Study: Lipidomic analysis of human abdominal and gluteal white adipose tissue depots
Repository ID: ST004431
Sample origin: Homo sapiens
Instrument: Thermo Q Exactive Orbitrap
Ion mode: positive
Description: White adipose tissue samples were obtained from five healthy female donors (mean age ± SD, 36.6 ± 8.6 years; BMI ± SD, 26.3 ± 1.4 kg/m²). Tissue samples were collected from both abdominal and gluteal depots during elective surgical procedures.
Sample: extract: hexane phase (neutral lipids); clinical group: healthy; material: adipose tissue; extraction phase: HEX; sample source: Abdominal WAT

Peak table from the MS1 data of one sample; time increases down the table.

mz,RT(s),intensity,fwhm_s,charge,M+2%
778.6562,291,6.6e4,37,-,-
314.2776,291,6.5e4,27,-,-
372.0666,291,6.4e4,80,-,-
420.2966,291,5.8e4,24,-,-
269.1752,291,5.3e4,13,-,-
725.5218,294,7.9e5,78,2,-
747.5353,294,4.9e5,94,2,-
363.2523,294,2.1e5,16,-,-
356.9101,294,1.6e5,537,-,-
469.8636,294,1.2e5,80,-,-
876.6634,294,1.1e5,78,-,-
373.9003,294,9.9e4,345,-,-
356.2789,294,9.6e4,27,-,-
592.7551,294,7.7e4,13,-,-
371.2799,294,7.3e4,38,-,-
315.2536,294,7.2e4,32,-,-
698.5935,294,7.2e4,40,-,-
505.0371,294,7.1e4,40,-,-
362.2987,297,4.7e5,13,2,-
519.3745,297,3.9e5,16,-,-
723.5894,297,2.4e5,16,-,-
284.8703,297,1.4e5,579,-,-
563.4046,297,1.2e5,59,-,-
832.6365,297,1.2e5,105,1,-
727.0264,297,1.1e5,86,-,-
813.5741,299,1.3e5,75,2,-
270.2149,299,6.6e4,24,-,-
681.4956,302,1.3e6,75,2,-
340.2848,302,2.4e5,14,-,-
534.0537,302,2.1e5,67,-,-
458.4213,302,1.3e5,19,-,-
422.3849,302,9.4e4,91,-,-
652.5529,302,7.6e4,221,-,-
429.2631,302,5.8e4,22,-,-
769.5481,305,3.3e5,80,2,-
791.5613,305,2.1e5,62,2,-
660.9873,305,1.9e5,56,-,-
395.3891,305,1.6e5,22,-,-
788.6107,305,1.4e5,86,-,-
504.7026,305,1.2e5,62,-,-
568.4789,305,1.2e5,96,-,-
412.4157,305,1.0e5,16,-,-
414.8685,305,8.8e4,544,-,-
440.4472,305,8.5e4,16,-,-
308.2801,305,7.0e4,38,-,-
415.1064,305,7.0e4,177,-,-
710.5942,305,6.9e4,251,-,-
340.3943,307,4.7e5,110,1,-
748.5382,307,1.9e5,78,-,-
638.9741,307,1.9e5,70,-,-
476.3077,307,8.2e4,102,-,-
499.0798,307,7.5e4,46,-,-
514.8786,307,7.0e4,24,-,-
268.1993,307,6.9e4,54,-,-
493.1232,307,6.8e4,160,-,-
342.3736,307,6.7e4,54,-,-
468.4421,310,1.7e6,14,1,-
628.1959,310,1.0e6,16,1,41
744.5844,310,1.5e5,70,-,-
317.3054,310,1.4e5,48,-,-
301.2936,310,1.1e5,515,-,-
357.3005,310,7.5e4,24,-,-
299.2221,310,6.3e4,22,-,-
703.5089,313,1.1e6,70,2,-
726.5250,313,3.1e5,75,-,-
444.4419,313,1.9e5,32,-,-
371.1017,313,1.3e5,78,-,-
338.3423,313,7.2e4,24,-,-
594.9479,315,1.9e5,72,-,-
378.3583,315,9.2e4,110,-,-
536.3901,315,8.0e4,16,-,-
506.8956,315,7.4e4,16,-,-
1080.7998,318,1.9e5,64,1,-
683.0006,318,1.2e5,86,-,-
521.3830,318,9.8e4,96,-,-
659.4826,321,1.6e6,75,2,-
310.3109,321,3.6e5,16,-,-
656.5306,321,1.1e5,70,-,-
1036.7736,324,2.6e5,62,-,-
352.2465,324,2.0e5,404,-,-
328.3215,324,1.5e5,171,-,-
1124.8265,324,1.5e5,64,-,-
612.5046,324,1.1e5,78,-,-
456.1415,324,7.6e4,292,-,-
483.8794,326,5.2e5,62,-,-
255.1959,326,8.0e4,43,-,-
778.6567,326,6.0e4,21,-,-
955.5917,329,1.5e6,11,1,-
992.7470,329,3.3e5,59,-,-
532.3850,329,7.6e4,13,-,-
370.1289,329,6.1e4,56,-,-
505.3908,332,1.5e6,67,2,-
571.9319,332,1.5e6,70,2,-
803.5442,332,8.7e5,13,1,-
422.3271,332,8.2e5,48,1,-
798.5917,332,1.6e5,11,-,-
261.1490,332,1.4e5,35,-,-
473.3251,332,1.3e5,40,-,-
480.3693,332,1.1e5,72,-,-
1168.8517,332,1.0e5,70,-,-
1125.8297,332,8.5e4,54,-,-
905.8367,332,8.3e4,73,-,-
371.3272,332,7.4e4,211,-,-
865.7691,332,6.1e4,16,-,-
279.1596,334,1.3e6,78,1,-
483.3779,334,1.1e6,59,-,-
454.2936,334,4.8e5,48,1,-
948.7207,334,3.6e5,62,1,-
540.4271,334,3.1e5,11,-,-
450.3586,334,2.9e5,83,1,-
480.4270,334,1.5e5,72,-,-
524.4531,334,1.4e5,91,-,-
413.2440,334,1.1e5,32,-,-
481.2559,334,1.1e5,19,-,-
554.4191,334,1.0e5,29,-,-
477.0975,334,9.1e4,454,-,-
479.3353,334,7.9e4,40,-,-
372.1668,334,7.0e4,211,-,-
550.9218,337,1.3e5,67,-,-
840.6569,337,1.2e5,24,-,-
659.2883,337,9.7e4,150,-,-
294.2411,337,8.8e4,110,-,-
336.1292,337,7.7e4,56,-,-
710.5942,337,7.5e4,299,-,-
527.9057,340,1.1e6,65,2,-
904.6946,340,4.5e5,57,1,25
554.4794,340,2.7e5,13,-,-
436.4000,340,1.9e5,29,-,-
1037.7773,340,1.6e5,67,-,-
441.8882,340,1.0e5,510,-,-
346.8808,340,9.7e4,486,-,-
783.5757,342,1.2e6,11,1,-
860.6681,342,6.3e5,54,1,14
301.2379,342,4.6e5,8,-,-
430.3900,342,3.5e5,11,-,-
461.8660,342,2.8e5,57,-,-
817.6456,342,2.8e5,56,1,-
773.6191,342,2.5e5,56,-,-
504.3903,342,2.0e5,561,-,-
993.7503,342,1.7e5,67,-,-
470.3506,342,1.1e5,32,-,-
270.2149,342,9.5e4,296,-,-
299.2222,342,8.6e4,302,-,-
483.8436,342,8.3e4,35,-,-
257.1905,342,7.5e4,312,-,-
469.3933,342,7.4e4,29,-,-
424.8978,345,1.5e5,534,-,-
652.5529,345,9.8e4,304,-,-
507.3679,345,8.5e4,75,-,-
900.8018,345,7.7e4,19,-,-
415.1060,345,6.5e4,13,-,-
396.9075,345,6.3e4,22,-,-
478.1791,348,2.5e5,59,1,-
315.2536,348,9.1e4,67,-,-
528.4268,348,8.2e4,281,-,-
308.2801,348,7.1e4,94,-,-
461.3643,350,5.6e5,67,-,-
816.6418,350,5.4e5,56,-,-
728.5891,350,4.8e5,54,-,-
829.6179,350,3.4e5,22,1,-
824.6621,350,2.7e5,27,1,-
392.3739,350,2.5e5,16,-,-
484.3809,350,2.3e5,48,-,-
298.3109,350,1.7e5,29,-,-
375.3474,350,1.3e5,48,-,-
405.3008,350,1.2e5,67,-,-
852.6927,350,8.7e4,16,-,-
513.4195,350,7.0e4,32,-,-
772.6157,353,5.4e5,56,-,-
932.6263,353,4.7e5,11,1,-
953.5554,353,1.6e5,14,-,-
386.3999,353,1.3e5,43,-,-
427.2830,353,9.2e4,38,-,-
824.7688,356,6.3e4,16,-,-
372.3280,358,1.0e6,11,-,-
729.5926,358,2.1e5,56,-,-
532.3857,358,9.1e4,280,-,-
520.3334,358,8.2e4,24,-,-
341.2329,358,8.0e4,278,-,-
476.3299,361,1.5e6,62,1,6
338.3422,361,8.3e5,11,1,-
684.5628,361,4.4e5,51,1,-
331.3210,361,1.7e5,16,-,-
504.3612,364,1.4e6,59,1,5
702.2148,364,1.4e6,14,1,45
459.3031,364,9.2e5,59,1,-
538.1460,364,1.2e5,24,-,-
519.3598,364,1.1e5,51,-,-
644.4944,364,6.4e4,22,-,-
481.2850,367,5.1e5,56,1,-
497.2590,367,1.5e5,56,-,-
490.3462,367,1.2e5,48,-,-
282.2797,367,7.4e4,27,-,-
457.2724,372,5.2e5,51,1,-
640.5366,372,3.6e5,57,1,-
437.4364,372,7.8e4,21,-,-
476.3545,374,3.7e5,11,-,-
560.4173,374,5.7e4,19,-,-
464.3747,377,1.5e6,54,1,5
376.3148,377,3.4e5,13,2,-
